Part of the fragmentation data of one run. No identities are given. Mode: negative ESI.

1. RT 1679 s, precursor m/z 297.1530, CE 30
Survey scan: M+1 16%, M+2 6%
97.937 : 4.0; 115.069 : 5.1; 192.918 : 4.4; 222.846 : 5.6
297.153 : 100.0

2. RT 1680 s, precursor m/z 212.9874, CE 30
63.998 : 3.0; 112.984 : 17.3; 118.923 : 8.7; 128.009 : 100.0
150.831 : 3.7; 157.024 : 3.2; 168.989 : 18.8; 176.949 : 4.4

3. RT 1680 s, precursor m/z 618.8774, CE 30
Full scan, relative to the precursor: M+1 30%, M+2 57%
87.877 : 5.1; 88.922 : 4.9; 103.103 : 5.4; 109.069 : 5.2
128.931 : 6.9; 159.124 : 5.9; 210.187 : 12.9; 210.197 : 100.0
256.159 : 6.4; 261.892 : 5.5; 341.786 : 5.6

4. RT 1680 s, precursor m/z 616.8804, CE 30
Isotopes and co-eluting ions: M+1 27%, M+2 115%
77.959 : 84.6; 120.904 : 93.3; 158.974 : 93.2; 159.165 : 76.7
266.070 : 95.2; 452.487 : 100.0; 455.789 : 84.3

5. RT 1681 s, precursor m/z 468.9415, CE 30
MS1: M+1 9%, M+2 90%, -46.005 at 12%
66.999 : 99.4; 103.990 : 91.8; 122.927 : 79.2; 131.966 : 90.8
151.118 : 95.5; 237.771 : 84.9; 385.195 : 95.3; 430.527 : 100.0

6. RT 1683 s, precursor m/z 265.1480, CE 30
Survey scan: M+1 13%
56.578 : 12.5; 68.140 : 11.0; 78.377 : 10.5; 92.186 : 11.1
94.361 : 10.4; 162.953 : 11.6; 169.263 : 13.6; 179.741 : 10.7
213.297 : 14.3; 214.489 : 21.1; 214.500 : 41.3; 214.510 : 14.4
214.995 : 10.8; 265.148 : 100.0

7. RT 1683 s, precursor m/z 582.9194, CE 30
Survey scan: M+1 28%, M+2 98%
50.965 : 50.5; 94.859 : 62.9; 103.014 : 53.0; 109.978 : 58.0
115.920 : 100.0; 174.213 : 54.2; 210.261 : 95.3; 226.156 : 58.4
237.033 : 67.2; 382.674 : 65.3; 489.747 : 63.5

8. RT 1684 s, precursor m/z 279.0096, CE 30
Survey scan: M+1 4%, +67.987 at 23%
105.104 : 7.4; 128.009 : 100.0; 159.956 : 7.0; 184.879 : 8.4
213.022 : 21.0; 232.925 : 13.6

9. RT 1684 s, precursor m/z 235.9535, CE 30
61.987 : 100.0; 63.029 : 11.0; 65.929 : 11.0; 79.014 : 9.7
191.178 : 11.2; 213.972 : 12.2; 213.989 : 19.9; 228.793 : 9.1

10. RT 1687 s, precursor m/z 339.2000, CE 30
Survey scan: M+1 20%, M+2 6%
54.986 : 4.9; 67.915 : 5.1; 87.974 : 6.2; 207.090 : 5.3
212.060 : 7.7; 212.087 : 7.2; 234.735 : 4.9; 294.864 : 6.0
339.200 : 100.0

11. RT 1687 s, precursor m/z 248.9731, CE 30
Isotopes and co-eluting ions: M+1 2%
248.906 : 0.5; 248.943 : 0.8; 248.973 : 100.0; 249.004 : 0.6
249.049 : 0.5

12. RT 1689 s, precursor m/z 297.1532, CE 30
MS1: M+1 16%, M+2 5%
51.003 : 3.0; 57.974 : 3.2; 62.927 : 3.1; 78.031 : 3.4
82.020 : 3.4; 98.922 : 3.6; 109.906 : 3.6; 112.984 : 3.4
297.153 : 100.0

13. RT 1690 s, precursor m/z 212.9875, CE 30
61.987 : 3.8; 68.995 : 5.3; 112.984 : 20.8; 118.923 : 11.5
128.009 : 100.0; 168.989 : 24.8

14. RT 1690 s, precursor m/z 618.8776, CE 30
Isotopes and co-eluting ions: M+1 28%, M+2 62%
108.868 : 13.3; 148.886 : 15.1; 152.077 : 13.4; 158.974 : 15.8
172.982 : 16.7; 174.144 : 17.4; 190.879 : 16.0; 202.910 : 18.0
210.178 : 100.0; 210.196 : 23.5; 242.181 : 16.2; 508.376 : 17.5

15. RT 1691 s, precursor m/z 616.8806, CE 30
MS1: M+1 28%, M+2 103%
50.829 : 37.6; 51.718 : 32.6; 58.793 : 29.8; 59.272 : 30.8
75.641 : 29.2; 93.815 : 29.8; 113.570 : 33.3; 138.409 : 37.2
161.644 : 32.6; 214.495 : 57.5; 214.506 : 100.0; 313.856 : 35.3
328.413 : 40.9; 471.713 : 37.6

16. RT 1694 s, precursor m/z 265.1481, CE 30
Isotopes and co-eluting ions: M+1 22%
96.959 : 33.4; 153.951 : 10.4; 214.171 : 24.1; 214.184 : 55.5
265.148 : 100.0

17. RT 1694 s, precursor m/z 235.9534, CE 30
61.987 : 100.0; 102.015 : 8.7; 108.056 : 9.7; 112.108 : 11.0
146.864 : 10.9; 213.036 : 71.5

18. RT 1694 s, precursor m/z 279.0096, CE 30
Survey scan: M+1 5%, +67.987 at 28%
52.914 : 7.6; 128.009 : 100.0; 163.169 : 7.9; 232.057 : 8.4
232.924 : 17.2; 250.108 : 10.2

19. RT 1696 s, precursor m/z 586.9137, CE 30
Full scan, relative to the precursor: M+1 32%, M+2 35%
59.026 : 55.9; 115.920 : 100.0; 128.122 : 55.7; 143.096 : 56.0
277.832 : 57.3; 409.900 : 70.6; 488.481 : 64.1

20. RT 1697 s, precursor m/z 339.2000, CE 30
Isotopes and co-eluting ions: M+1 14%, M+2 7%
118.121 : 6.2; 184.063 : 4.6; 212.062 : 8.1; 212.088 : 8.9
219.279 : 5.3; 317.708 : 5.2; 339.200 : 100.0

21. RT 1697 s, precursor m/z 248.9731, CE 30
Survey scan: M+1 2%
248.943 : 0.8; 248.973 : 100.0; 248.997 : 0.7; 249.004 : 0.6
249.042 : 0.6

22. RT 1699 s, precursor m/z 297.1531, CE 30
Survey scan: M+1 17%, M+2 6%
52.920 : 3.3; 64.917 : 3.7; 90.093 : 3.3; 94.031 : 3.3
110.882 : 3.3; 113.155 : 3.3; 114.045 : 3.8; 162.192 : 4.2
164.876 : 4.2; 232.925 : 3.6; 271.325 : 3.7; 297.153 : 100.0

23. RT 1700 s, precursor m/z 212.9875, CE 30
68.920 : 3.8; 68.995 : 4.7; 79.975 : 3.5; 81.087 : 4.7
112.985 : 29.3; 118.923 : 12.4; 128.009 : 100.0; 168.989 : 25.3
192.937 : 3.8; 198.870 : 4.5

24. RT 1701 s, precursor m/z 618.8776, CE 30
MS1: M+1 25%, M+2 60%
100.933 : 100.0; 114.996 : 61.4; 115.920 : 68.4; 124.094 : 67.9
131.872 : 60.7; 279.219 : 62.4; 516.547 : 67.8; 516.878 : 69.6
548.041 : 64.6

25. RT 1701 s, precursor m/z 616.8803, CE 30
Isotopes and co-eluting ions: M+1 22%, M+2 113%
57.969 : 18.0; 64.049 : 15.7; 65.940 : 14.6; 100.933 : 23.3
115.920 : 29.4; 158.975 : 20.3; 196.091 : 17.7; 210.167 : 23.9
210.186 : 100.0; 210.205 : 31.7; 210.222 : 15.7; 248.951 : 16.7
374.426 : 16.0

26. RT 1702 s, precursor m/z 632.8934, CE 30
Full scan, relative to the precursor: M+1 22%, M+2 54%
160.110 : 13.0; 210.132 : 28.1; 210.148 : 100.0; 210.169 : 30.7
210.184 : 16.1; 250.031 : 13.2; 253.721 : 13.9; 298.188 : 15.9
377.790 : 14.7; 464.517 : 15.4

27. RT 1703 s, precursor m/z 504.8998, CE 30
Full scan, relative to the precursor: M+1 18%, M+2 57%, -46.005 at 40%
69.064 : 74.4; 80.083 : 70.8; 100.877 : 86.9; 106.958 : 71.6
122.042 : 82.5; 131.922 : 78.8; 134.921 : 96.6; 330.146 : 81.9
407.227 : 85.7; 423.075 : 93.9; 477.338 : 100.0

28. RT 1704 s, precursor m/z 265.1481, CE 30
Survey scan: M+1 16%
60.036 : 8.3; 71.968 : 8.8; 121.941 : 8.9; 195.073 : 9.6
231.778 : 9.4; 265.148 : 100.0

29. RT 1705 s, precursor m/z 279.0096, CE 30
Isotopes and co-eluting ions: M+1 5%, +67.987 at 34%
111.977 : 6.5; 127.969 : 6.7; 128.009 : 100.0; 168.068 : 7.5
213.026 : 20.7; 232.925 : 15.3

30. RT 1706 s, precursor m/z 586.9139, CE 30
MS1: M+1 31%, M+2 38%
66.968 : 81.8; 131.888 : 99.1; 136.949 : 82.4; 218.990 : 100.0
327.248 : 94.1

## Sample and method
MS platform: Thermo Q Exactive HF-X Orbitrap
Sample: method: reversed phase C30, polarity switching; run type: pooled QC; sec fraction: QC Pool; sample source: Plasma VLDL Fraction; material: Blood (plasma); chromatography: Reversed phase; Thermo Accucore C30 (150 x 2.1 mm, 2.6 µm)
Dataset: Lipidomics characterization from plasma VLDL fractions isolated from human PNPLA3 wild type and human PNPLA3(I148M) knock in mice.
